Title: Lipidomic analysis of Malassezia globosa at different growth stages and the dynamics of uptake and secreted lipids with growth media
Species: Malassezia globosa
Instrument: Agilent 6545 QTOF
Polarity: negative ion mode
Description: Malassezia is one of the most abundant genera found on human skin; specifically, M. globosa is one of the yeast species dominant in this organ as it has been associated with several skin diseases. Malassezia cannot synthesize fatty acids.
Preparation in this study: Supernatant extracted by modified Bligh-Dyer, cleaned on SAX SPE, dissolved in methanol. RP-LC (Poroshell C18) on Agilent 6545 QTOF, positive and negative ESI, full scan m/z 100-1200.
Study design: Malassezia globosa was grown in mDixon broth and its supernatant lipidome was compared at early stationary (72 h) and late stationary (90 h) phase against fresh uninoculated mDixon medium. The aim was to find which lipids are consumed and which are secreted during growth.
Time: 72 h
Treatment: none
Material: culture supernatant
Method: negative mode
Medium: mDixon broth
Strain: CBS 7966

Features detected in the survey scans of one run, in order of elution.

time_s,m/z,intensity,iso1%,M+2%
729,489.310,2.0e3,-,-
729,116.929,9.9e2,-,-
729,165.041,9.5e2,-,-
729,223.029,9.7e2,-,-
729,146.012,2.1e3,-,-
730,532.321,1.1e3,-,-
731,805.986,9.1e2,-,-
732,230.014,1.4e3,-,-
732,191.016,1.6e3,-,-
732,231.011,1.2e3,-,-
733,161.004,1.3e3,-,-
733,218.015,1.0e3,-,-
734,145.050,9.9e2,-,-
735,103.002,2.1e3,-,-
736,983.993,9.5e2,-,-
738,234.026,1.6e3,-,-
738,206.015,1.3e3,-,-
738,1026.003,9.9e2,-,-
738,460.314,8.9e2,-,-
739,104.001,1.0e3,-,-
739,219.050,9.3e2,-,-
740,579.502,9.9e2,-,-
740,165.042,9.0e2,-,-
740,560.331,1.0e3,-,-
742,220.028,1.0e3,-,-
743,841.195,9.4e2,74,-
743,149.005,1.4e3,-,-
743,274.022,1.1e3,-,-
743,125.899,1.1e3,-,-
744,145.049,9.4e2,-,-
744,245.029,1.1e3,-,-
744,142.925,9.3e2,-,-
747,156.014,1.3e3,-,-
747,443.350,9.8e2,-,-
747,128.001,1.0e3,-,-
748,116.025,9.0e2,-,-
749,231.014,1.1e3,-,-
749,293.178,1.4e3,-,-
749,233.030,1.0e3,-,-
749,284.268,9.2e2,-,-
751,154.984,9.4e2,-,-
751,532.325,9.0e2,-,-
751,416.327,9.2e2,-,-
752,232.013,2.2e3,-,-
752,128.998,1.3e3,-,-
754,185.010,1.2e3,-,-
754,176.020,1.1e3,-,-
754,247.026,1.4e3,-,-
755,559.330,1.5e3,-,-
755,206.014,1.2e3,-,-
755,105.017,1.7e3,-,-
755,189.022,9.7e2,-,-
755,261.042,9.0e2,-,-
756,517.324,9.4e2,-,-
757,160.009,1.2e3,-,-
758,217.035,1.0e3,-,-
759,172.830,1.5e3,-,-
759,159.021,9.7e2,-,-
760,193.012,9.4e2,-,-
760,255.233,9.3e2,-,-
761,235.023,1.2e3,-,-
761,148.008,1.1e3,-,-
761,163.004,9.1e2,-,-
762,145.049,9.3e2,-,-
763,230.013,1.1e3,-,-
764,159.023,9.4e2,-,-
764,697.505,9.1e2,-,-
764,245.028,1.0e3,-,-
765,485.349,9.1e2,-,-
765,417.323,1.4e3,-,-
765,558.332,1.2e3,-,-
765,673.524,1.1e3,-,-
765,116.026,1.0e3,-,-
766,655.533,1.6e3,-,-
766,104.000,9.8e2,-,-
767,113.003,2.0e3,-,-
769,247.061,1.1e3,-,-
769,278.033,9.8e2,-,-
769,128.998,1.7e3,-,-
770,177.017,1.1e3,-,-
770,821.502,1.0e3,-,-
772,105.017,1.5e3,-,-
774,102.005,9.8e2,-,-
774,193.011,9.5e2,-,-
774,189.022,9.2e2,-,-
774,207.010,1.2e3,-,-
775,112.007,1.7e3,-,-
775,219.049,1.4e3,-,-
775,723.519,1.2e3,-,-
775,699.540,1.2e3,44,-
775,177.016,9.6e2,-,-
775,255.233,9.1e2,-,-
776,139.007,1.5e3,-,-
776,513.327,1.3e3,-,-
776,231.012,1.1e3,-,-
776,159.020,1.2e3,-,-
776,658.548,9.8e2,-,-
776,145.049,9.6e2,-,-
777,149.004,1.2e3,-,-
777,143.902,2.1e3,-,-
